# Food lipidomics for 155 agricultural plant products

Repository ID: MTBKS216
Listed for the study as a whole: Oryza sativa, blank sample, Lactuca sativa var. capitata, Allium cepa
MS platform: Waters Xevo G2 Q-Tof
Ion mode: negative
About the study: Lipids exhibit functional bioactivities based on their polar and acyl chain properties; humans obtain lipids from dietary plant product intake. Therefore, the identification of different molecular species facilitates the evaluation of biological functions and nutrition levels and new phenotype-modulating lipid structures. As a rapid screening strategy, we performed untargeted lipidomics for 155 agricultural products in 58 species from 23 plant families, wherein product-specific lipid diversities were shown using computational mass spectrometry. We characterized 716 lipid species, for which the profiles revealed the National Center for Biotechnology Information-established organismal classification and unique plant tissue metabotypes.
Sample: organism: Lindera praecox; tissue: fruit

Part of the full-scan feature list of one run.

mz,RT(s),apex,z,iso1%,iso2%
1170.8961,320,2.4e2,-,-,-
725.5064,320,4.4e2,-,-,-
674.4876,320,3.8e2,-,-,-
700.4996,320,3.2e2,-,-,-
979.7638,320,3.2e2,-,-,-
949.7025,320,2.5e2,-,-,-
734.4592,320,5.3e2,1,54,-
854.6092,320,4.3e2,-,-,-
899.6538,320,3.2e2,-,-,-
931.6880,320,1.8e2,-,-,-
191.0222,321,6.1e2,-,-,-
157.0462,321,2.3e2,-,-,-
1369.9614,321,1.6e2,-,-,-
485.2816,321,3.5e2,-,-,-
134.8921,321,2.1e2,-,-,-
906.6793,322,5.5e2,-,-,-
1145.8871,322,3.5e2,-,-,-
753.5723,322,2.1e2,1,58,-
758.4602,322,5.3e2,-,-,-
1351.0819,322,3.5e2,-,-,-
795.5930,322,2.8e2,-,-,-
760.4754,322,1.7e2,-,-,-
109.0412,323,5.5e2,-,-,-
840.5888,323,3.8e2,-,-,-
1173.9100,323,2.7e2,-,-,-
643.5389,323,2.1e2,-,-,-
902.6107,323,1.6e2,-,-,-
869.6117,323,5.8e2,-,-,-
980.7517,323,3.3e2,-,-,-
739.4574,323,2.7e2,1,53,-
320.7148,323,2.7e2,-,-,-
817.6123,323,2.3e2,-,-,-
999.6947,323,2.1e2,-,-,-
759.4495,323,1.9e2,-,-,-
1341.9427,323,1.6e2,-,-,-
500.4241,323,6.6e2,-,-,-
739.6245,323,4.1e2,-,-,-
738.6434,323,2.8e2,-,-,-
806.6645,323,2.8e2,-,-,-
691.4327,323,2.8e2,-,-,-
